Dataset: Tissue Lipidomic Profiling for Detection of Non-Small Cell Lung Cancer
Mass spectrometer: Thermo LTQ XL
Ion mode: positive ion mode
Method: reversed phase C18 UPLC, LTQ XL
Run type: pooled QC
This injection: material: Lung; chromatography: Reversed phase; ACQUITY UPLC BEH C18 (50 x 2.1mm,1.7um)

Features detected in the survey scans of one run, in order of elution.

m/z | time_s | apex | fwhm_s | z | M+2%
746.5688 | 506 | 2.1e6 | 13 | 1 | 6
59.0596 | 506 | 1.4e6 | 5 | - | -
762.5250 | 506 | 1.3e5 | 18 | 1 | -
796.5834 | 507 | 9.6e5 | 10 | 1 | 7
772.5828 | 508 | 4.0e5 | 11 | 1 | 13
716.5560 | 508 | 1.9e5 | 17 | - | -
692.5563 | 508 | 1.6e5 | 13 | 1 | -
61.0640 | 508 | 1.2e5 | 17 | - | -
766.5585 | 509 | 8.0e5 | 11 | 1 | 7
121.1216 | 509 | 5.4e5 | 104 | - | -
102.1270 | 509 | 4.2e5 | 6 | - | -
812.5411 | 512 | 4.3e5 | 16 | 1 | -
102.0906 | 514 | 4.3e5 | 13 | - | -
121.1216 | 515 | 5.1e5 | 4 | - | -
84.0800 | 516 | 5.4e5 | 10 | - | -
85.4001 | 516 | 3.9e5 | 7 | - | -
61.0640 | 518 | 1.3e5 | 11 | - | -
768.5898 | 519 | 7.1e6 | 15 | 1 | 8
102.0906 | 519 | 4.2e5 | 12 | - | -
85.5115 | 519 | 1.7e5 | 13 | - | -
794.6054 | 520 | 6.1e6 | 14 | 1 | 8
88.2907 | 520 | 3.3e5 | 14 | - | -
88.4022 | 520 | 1.5e5 | 12 | - | -
718.5721 | 520 | 1.8e5 | 32 | - | -
742.5739 | 521 | 2.0e6 | 13 | 1 | 4
792.5720 | 522 | 2.7e5 | 18 | - | -
59.0596 | 523 | 1.4e6 | 18 | - | -
84.0800 | 523 | 5.8e5 | 8 | - | -
680.4796 | 524 | 3.9e6 | 13 | 1 | 5
663.4510 | 524 | 3.0e5 | 12 | 1 | 8
75.6099 | 524 | 2.1e5 | 13 | - | -
102.1270 | 525 | 4.6e5 | 29 | - | -
708.5086 | 527 | 1.9e5 | 11 | 1 | 11
59.0597 | 528 | 1.3e6 | 6 | - | -
59.0596 | 530 | 1.4e6 | 4 | - | -
80.6156 | 531 | 1.5e5 | 4 | - | -
772.5839 | 533 | 1.6e6 | 12 | 1 | 6
61.0640 | 534 | 1.4e5 | 18 | - | -
810.6000 | 534 | 2.4e6 | 14 | 1 | 7
834.5993 | 534 | 1.3e6 | 11 | 1 | -
80.5041 | 534 | 4.6e5 | 8 | - | -
80.6156 | 534 | 1.8e5 | 11 | - | -
90.0680 | 534 | 1.2e5 | 13 | - | -
724.5272 | 535 | 7.9e6 | 17 | 1 | 7
59.0597 | 536 | 1.4e6 | 4 | - | -
80.5041 | 536 | 4.4e5 | 8 | - | -
102.0906 | 536 | 4.1e5 | 11 | - | -
789.5435 | 536 | 1.3e5 | 21 | - | -
59.0596 | 540 | 1.5e6 | 5 | - | -
788.5410 | 540 | 2.7e5 | 23 | - | -
59.0597 | 541 | 1.3e6 | 4 | - | -
836.6138 | 541 | 2.2e5 | 14 | 1 | -
750.5427 | 543 | 4.2e6 | 15 | 1 | 7
83.3948 | 543 | 2.3e5 | 13 | - | -
744.5899 | 547 | 2.5e6 | 12 | 1 | 5
82.7334 | 547 | 1.3e5 | 11 | - | -
59.0597 | 548 | 1.3e6 | 6 | - | -
102.0906 | 548 | 4.0e5 | 5 | - | -
770.6051 | 549 | 1.5e6 | 11 | 1 | -
84.0800 | 549 | 5.6e5 | 27 | - | -
121.1217 | 549 | 5.5e5 | 10 | - | -
64.0150 | 549 | 2.1e5 | 56 | - | -
102.0906 | 550 | 4.1e5 | 4 | - | -
384.3457 | 550 | 1.6e5 | 20 | - | -
59.8361 | 551 | 3.3e5 | 4 | - | -
102.1270 | 552 | 5.4e5 | 4 | 1 | -
64.0150 | 552 | 2.1e5 | 11 | - | -
59.0596 | 553 | 9.9e5 | 3 | - | -
121.1217 | 553 | 5.4e5 | 7 | - | -
538.5182 | 556 | 7.7e6 | 12 | 1 | 4
102.1270 | 556 | 5.4e5 | 8 | 1 | -
520.5070 | 556 | 4.9e5 | 10 | 1 | 5
59.8362 | 556 | 4.5e5 | 7 | - | -
768.5878 | 556 | 2.7e5 | 12 | - | -
59.9476 | 556 | 1.5e5 | 10 | - | -
102.0906 | 557 | 4.0e5 | 8 | - | -
81.6200 | 557 | 8.5e5 | 4 | - | -
84.0800 | 557 | 5.3e5 | 5 | - | -
59.0597 | 559 | 1.2e6 | 6 | - | -
81.6200 | 562 | 2.3e6 | 4 | - | -
734.5411 | 563 | 2.4e5 | 15 | - | -
81.6200 | 564 | 2.5e6 | 3 | - | -
59.0597 | 564 | 1.7e6 | 7 | - | -
81.7314 | 564 | 1.2e6 | 4 | - | -
734.5694 | 565 | 4.7e7 | 16 | 1 | 11
700.5253 | 565 | 2.0e5 | 15 | - | -
81.6200 | 566 | 2.8e6 | 3 | - | -
81.8428 | 566 | 2.4e5 | 14 | - | -
81.7314 | 567 | 1.2e6 | 10 | - | -
734.5190 | 568 | 1.3e5 | 12 | 1 | -
734.6281 | 568 | 1.2e5 | 11 | - | -
81.6199 | 569 | 2.5e6 | 3 | - | -
734.6060 | 569 | 2.3e5 | 13 | 1 | -
734.5450 | 570 | 2.5e5 | 7 | 1 | -
734.5314 | 570 | 2.3e5 | 11 | 1 | -
734.6123 | 570 | 1.6e5 | 9 | - | -
197.1300 | 570 | 1.2e5 | 6 | - | -
81.6199 | 571 | 2.6e6 | 10 | - | -
59.0596 | 572 | 1.5e6 | 6 | - | -
84.5106 | 572 | 1.3e6 | 6 | - | -
197.1321 | 573 | 1.3e5 | 9 | - | -
283.7560 | 574 | 1.3e5 | 27 | - | -
84.5106 | 576 | 1.5e6 | 3 | - | -
731.6051 | 576 | 1.4e6 | 15 | 1 | 8
81.6200 | 577 | 8.1e5 | 5 | - | -
760.5847 | 578 | 2.9e7 | 18 | 1 | 10
84.5106 | 578 | 1.7e6 | 12 | - | -
84.6221 | 578 | 7.8e5 | 17 | - | -
102.0906 | 579 | 4.0e5 | 25 | - | -
84.7334 | 579 | 1.2e5 | 12 | - | -
760.5520 | 582 | 1.4e5 | 6 | - | -
760.6255 | 582 | 1.3e5 | 10 | 1 | -
197.1281 | 582 | 1.2e5 | 10 | - | -
84.0800 | 583 | 4.9e5 | 4 | - | -
836.6126 | 583 | 1.9e5 | 14 | 1 | -
810.6004 | 583 | 1.0e7 | 15 | 1 | 7
90.0680 | 583 | 5.5e5 | 15 | - | -
90.1794 | 583 | 2.5e5 | 12 | - | -
738.5404 | 585 | 1.3e5 | 11 | 1 | 17
87.4013 | 587 | 5.2e5 | 9 | - | -
757.6195 | 588 | 2.3e5 | 13 | - | -
59.0597 | 589 | 1.7e6 | 15 | - | -
783.6340 | 589 | 1.2e5 | 13 | 1 | -
84.0800 | 590 | 5.2e5 | 5 | - | -
59.0597 | 591 | 1.5e6 | 3 | - | -
84.0800 | 592 | 5.2e5 | 4 | - | -
59.0596 | 593 | 1.6e6 | 13 | - | -
102.1269 | 594 | 4.8e5 | 11 | - | -
750.5411 | 594 | 2.9e5 | 12 | 1 | -
64.0150 | 594 | 2.2e5 | 10 | - | -
59.0597 | 595 | 1.3e6 | 4 | - | -
809.6493 | 595 | 1.4e5 | 11 | 1 | 11
794.6027 | 596 | 2.9e5 | 11 | 1 | -
537.5326 | 596 | 1.3e5 | 11 | 1 | -
121.1217 | 597 | 5.7e5 | 5 | 1 | -
84.0800 | 597 | 5.5e5 | 10 | - | -
59.0597 | 598 | 1.2e6 | 4 | - | -
102.1269 | 598 | 5.1e5 | 31 | - | -
812.6146 | 600 | 1.4e6 | 12 | 1 | 7
726.5403 | 602 | 1.6e5 | 14 | 1 | -
87.5127 | 603 | 5.5e5 | 5 | - | -
87.4013 | 605 | 1.4e6 | 10 | - | -
87.5127 | 607 | 7.8e5 | 4 | - | -
786.5778 | 607 | 2.4e5 | 6 | - | -
786.6282 | 607 | 2.1e5 | 13 | 1 | -
786.5667 | 607 | 1.6e5 | 11 | 1 | -
87.6241 | 608 | 1.6e5 | 15 | - | -
87.4013 | 609 | 1.7e6 | 8 | - | -
786.6003 | 610 | 2.9e7 | 17 | 1 | 12
59.0596 | 610 | 1.7e6 | 13 | - | -
87.5127 | 610 | 7.9e5 | 6 | - | -
283.7560 | 610 | 1.1e5 | 17 | - | -
87.4013 | 610 | 1.6e6 | 6 | - | -
59.0597 | 611 | 1.7e6 | 4 | - | -
738.5404 | 611 | 2.3e5 | 14 | 1 | 10
786.6405 | 611 | 1.2e5 | 11 | 1 | 20
840.5708 | 614 | 1.2e5 | 22 | - | -
59.0596 | 616 | 1.6e6 | 5 | - | -
84.0800 | 617 | 5.8e5 | 11 | - | -
102.0906 | 617 | 4.6e5 | 26 | - | -
748.5834 | 619 | 9.8e5 | 16 | 1 | -
540.5322 | 620 | 1.9e5 | 15 | 1 | -
718.5371 | 622 | 1.8e6 | 14 | 1 | 5
59.0596 | 622 | 1.5e6 | 3 | - | -
102.0906 | 623 | 4.7e5 | 9 | - | -
768.5533 | 624 | 6.2e6 | 15 | 1 | 7
121.1216 | 624 | 5.7e5 | 26 | - | -
85.3960 | 624 | 3.4e5 | 13 | - | -
685.2005 | 624 | 1.6e5 | 15 | - | -
85.5075 | 624 | 1.4e5 | 13 | - | -
794.5653 | 625 | 1.3e5 | 14 | 1 | 13
84.0800 | 626 | 5.7e5 | 10 | 1 | -
684.2004 | 627 | 3.4e5 | 15 | - | -
61.0640 | 628 | 1.6e5 | 51 | - | -
744.5531 | 630 | 1.8e6 | 12 | 1 | 5
796.6192 | 631 | 5.3e5 | 12 | 1 | 9
59.0596 | 632 | 1.2e6 | 11 | - | -
121.1216 | 632 | 5.8e5 | 6 | - | -
64.0150 | 632 | 2.5e5 | 7 | - | -
822.6335 | 632 | 1.4e5 | 15 | 1 | -
61.0640 | 633 | 1.2e5 | 4 | - | -
121.1217 | 637 | 5.8e5 | 7 | - | -
882.6027 | 637 | 1.2e5 | 16 | 1 | -
102.1270 | 638 | 5.7e5 | 10 | - | -
84.0800 | 639 | 5.9e5 | 10 | - | -
79.8427 | 639 | 2.6e5 | 5 | - | -
733.6196 | 639 | 3.0e5 | 15 | - | -
61.0640 | 639 | 1.2e5 | 4 | - | -
102.1270 | 641 | 5.1e5 | 9 | - | -
718.5743 | 642 | 5.5e6 | 17 | 1 | 6
121.1216 | 642 | 5.4e5 | 14 | - | -
79.8427 | 642 | 3.1e5 | 11 | - | -
79.9542 | 642 | 1.2e5 | 11 | - | -
776.5574 | 643 | 6.1e5 | 12 | 1 | -
59.0596 | 644 | 1.2e6 | 7 | - | -
836.6129 | 646 | 1.3e5 | 14 | - | -
59.0596 | 647 | 1.3e6 | 4 | - | -
795.6064 | 647 | 2.8e5 | 14 | 1 | -
102.0906 | 647 | 4.3e5 | 6 | 1 | -
752.5581 | 649 | 1.8e6 | 13 | 1 | 6
